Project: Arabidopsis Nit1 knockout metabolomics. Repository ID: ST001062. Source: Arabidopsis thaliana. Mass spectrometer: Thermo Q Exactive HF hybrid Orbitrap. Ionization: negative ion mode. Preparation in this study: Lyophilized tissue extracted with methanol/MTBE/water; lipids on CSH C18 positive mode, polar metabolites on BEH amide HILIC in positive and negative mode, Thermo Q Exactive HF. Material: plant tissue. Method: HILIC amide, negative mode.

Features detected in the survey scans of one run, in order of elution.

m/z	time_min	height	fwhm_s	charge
419.047	8.56	5.2e5	3	-
261.025	8.56	5.0e5	3	-
234.025	8.56	4.9e5	3	-
225.004	8.56	4.9e5	6	-
184.024	8.56	4.8e5	5	-
248.078	8.56	4.8e5	2	-
244.963	8.56	4.7e5	3	-
273.025	8.56	4.6e5	3	-
274.057	8.56	4.4e5	2	-
103.003	8.56	4.3e5	3	-
211.024	8.56	4.2e5	2	-
148.032	8.56	4.0e5	2	-
186.040	8.56	3.6e5	2	-
218.067	8.56	3.6e5	2	-
363.021	8.56	3.5e5	2	-
85.028	8.56	3.4e5	4	-
261.073	8.56	3.0e5	3	-
335.062	8.56	2.8e5	2	-
571.121	8.56	2.8e5	2	-
127.003	8.56	2.8e5	2	-
119.034	8.56	2.8e5	5	-
217.035	8.56	2.8e5	2	-
235.046	8.56	1.7e6	4	1
163.024	8.56	1.6e6	15	-
233.030	8.56	7.9e5	5	-
217.083	8.56	7.5e5	2	-
231.061	8.56	6.2e5	5	-
241.047	8.56	6.1e5	5	-
353.037	8.56	4.7e5	4	-
302.072	8.56	4.1e5	3	-
284.041	8.56	3.9e5	3	-
305.045	8.56	3.9e5	6	-
281.088	8.56	3.8e5	2	-
376.110	8.56	3.8e5	3	-
344.110	8.56	3.5e5	2	-
172.022	8.56	3.3e5	2	-
233.078	8.56	3.2e5	6	-
455.098	8.56	3.2e5	3	-
131.034	8.57	4.0e6	2	-
404.105	8.57	1.4e6	3	-
252.044	8.57	3.4e5	3	-
343.099	8.57	3.1e5	2	-
254.015	8.57	2.9e5	3	-
260.025	8.58	5.2e5	3	-
89.034	8.58	3.2e6	3	-
332.084	8.58	1.1e6	3	-
299.097	8.58	2.9e5	2	-
95.024	8.59	1.6e6	1	-
254.982	8.59	6.1e5	3	-
216.023	8.59	4.0e5	3	-
194.041	8.60	4.8e5	3	-
269.088	8.60	3.6e5	3	-
89.023	8.61	1.8e6	16	-
148.060	8.61	1.4e6	2	-
329.083	8.61	8.0e5	3	-
401.142	8.61	6.5e5	3	1
269.028	8.61	4.2e5	2	-
129.233	8.61	4.2e5	2	-
199.033	8.61	3.8e5	3	-
388.149	8.61	3.0e5	3	-
96.008	8.61	2.8e5	2	-
189.087	8.61	2.6e5	3	-
263.100	8.61	3.5e6	2	-
285.082	8.61	3.3e6	2	1
111.019	8.61	1.1e6	3	-
70.028	8.61	7.4e5	2	-
301.056	8.61	6.7e5	3	-
100.932	8.61	5.2e5	5	-
71.024	8.61	4.3e5	2	-
473.163	8.62	4.0e6	2	1
186.051	8.62	1.2e6	2	-
130.634	8.62	3.8e5	2	-
271.974	8.62	3.7e5	3	-
131.458	8.62	3.2e5	2	-
415.086	8.62	3.0e5	3	-
197.055	8.62	2.9e5	7	-
165.078	8.62	2.9e5	10	-
266.071	8.63	1.3e6	3	1
300.082	8.63	1.2e6	2	-
194.012	8.63	9.3e5	3	-
194.049	8.63	3.2e5	7	-
497.121	8.63	2.9e5	2	-
251.041	8.64	2.9e6	14	-
221.066	8.64	2.5e6	5	1
147.042	8.64	2.4e6	2	-
292.068	8.64	1.9e6	2	1
182.996	8.64	1.9e6	5	-
215.032	8.64	1.6e6	4	-
150.022	8.64	1.5e6	2	-
108.011	8.64	1.0e6	3	-
175.024	8.64	1.0e6	5	-
146.531	8.64	9.0e5	2	-
277.104	8.64	8.8e5	3	-
336.094	8.64	7.3e5	6	-
148.224	8.64	6.9e5	3	-
344.082	8.64	6.6e5	2	-
255.055	8.64	6.0e5	4	-
237.019	8.64	5.4e5	2	-
161.056	8.64	4.9e5	2	-
263.089	8.64	4.4e5	6	-
262.076	8.64	4.1e5	3	-
306.077	8.64	3.4e5	2	-
129.018	8.65	2.0e6	5	-
301.020	8.65	1.7e6	5	-
331.056	8.65	1.1e6	3	-
283.050	8.65	1.0e6	5	-
105.074	8.65	9.8e5	2	-
151.076	8.65	9.6e5	2	-
148.057	8.65	9.4e5	3	-
145.561	8.65	8.9e5	2	-
265.057	8.65	6.2e5	6	-
120.011	8.65	5.9e5	5	-
598.095	8.65	5.6e5	2	-
238.075	8.65	5.0e5	2	-
228.051	8.65	4.9e5	2	-
383.115	8.65	4.1e5	2	-
336.040	8.65	3.9e5	2	-
183.970	8.65	3.8e5	4	-
322.101	8.65	3.7e5	2	-
213.017	8.65	3.6e5	3	-
403.149	8.65	3.5e5	3	-
130.047	8.65	3.5e5	2	-
261.025	8.65	3.4e5	5	-
273.025	8.65	3.2e5	4	-
101.023	8.65	1.4e6	16	-
187.941	8.65	1.1e6	7	-
111.008	8.65	5.6e5	6	-
353.037	8.65	5.5e5	4	-
245.971	8.65	4.2e5	2	-
103.002	8.65	3.7e5	3	-
173.056	8.66	2.9e6	3	-
85.028	8.66	4.3e5	4	-
232.932	8.66	4.3e5	3	-
136.990	8.66	4.1e5	4	-
337.064	8.67	6.5e5	3	-
143.912	8.67	6.3e5	4	-
148.226	8.67	4.8e5	3	-
261.073	8.67	4.4e5	4	-
154.998	8.67	4.3e5	4	-
241.035	8.67	2.9e5	4	-
105.018	8.68	6.5e5	5	-
358.065	8.68	5.5e5	2	-
99.008	8.68	5.1e5	5	-
352.071	8.68	4.0e5	3	-
286.974	8.68	4.0e5	3	-
219.051	8.68	3.6e5	6	-
419.047	8.68	3.5e5	4	-
236.078	8.68	3.2e5	7	-
147.029	8.68	3.7e6	5	-
316.068	8.68	9.7e5	2	-
114.055	8.68	4.5e5	2	-
96.044	8.68	4.3e5	7	-
305.045	8.68	4.1e5	4	-
218.067	8.68	3.7e5	6	-
291.036	8.68	3.5e5	10	-
321.142	8.69	6.8e5	3	-
133.018	8.69	5.6e5	7	-
231.023	8.69	5.5e5	11	-
112.984	8.69	5.0e5	6	-
217.083	8.69	4.3e5	3	-
325.114	8.69	3.0e5	2	-
343.124	8.71	5.9e5	4	-
259.066	8.71	5.8e5	3	-
219.098	8.71	3.8e5	2	-
278.052	8.71	3.1e6	3	1
149.064	8.71	2.1e6	2	-
193.035	8.71	2.0e6	8	1
237.084	8.71	2.0e6	3	1
248.078	8.71	1.8e6	3	1
129.018	8.71	1.3e6	5	-
227.115	8.71	9.2e5	3	-
280.104	8.71	8.9e5	7	-
242.052	8.71	8.4e5	4	-
516.205	8.71	7.7e5	3	1
161.008	8.71	7.0e5	6	-
146.039	8.71	6.4e5	1	-
371.166	8.71	5.2e5	2	-
263.060	8.71	4.9e5	7	-
118.997	8.71	3.8e5	8	-
218.030	8.71	3.2e5	3	-
102.055	8.72	3.9e6	2	-
133.007	8.72	4.4e5	3	-
267.072	8.73	1.8e6	3	1
556.166	8.73	1.4e6	3	1
389.145	8.73	6.5e5	2	-
132.986	8.73	4.7e5	9	-
162.076	8.73	3.9e5	3	-
507.157	8.73	3.3e5	10	-
604.174	8.73	2.7e5	5	-
299.026	8.75	6.2e5	3	-
429.105	8.75	5.9e5	2	1
133.019	8.75	3.7e5	5	-
451.087	8.75	3.1e5	2	-
477.113	8.76	6.7e5	3	1
403.055	8.76	3.2e5	4	-
91.002	8.77	1.9e6	6	1
133.021	8.78	3.5e5	6	-
219.098	8.80	7.0e5	4	1
483.105	8.81	3.6e6	3	1
267.072	8.81	1.1e6	3	-
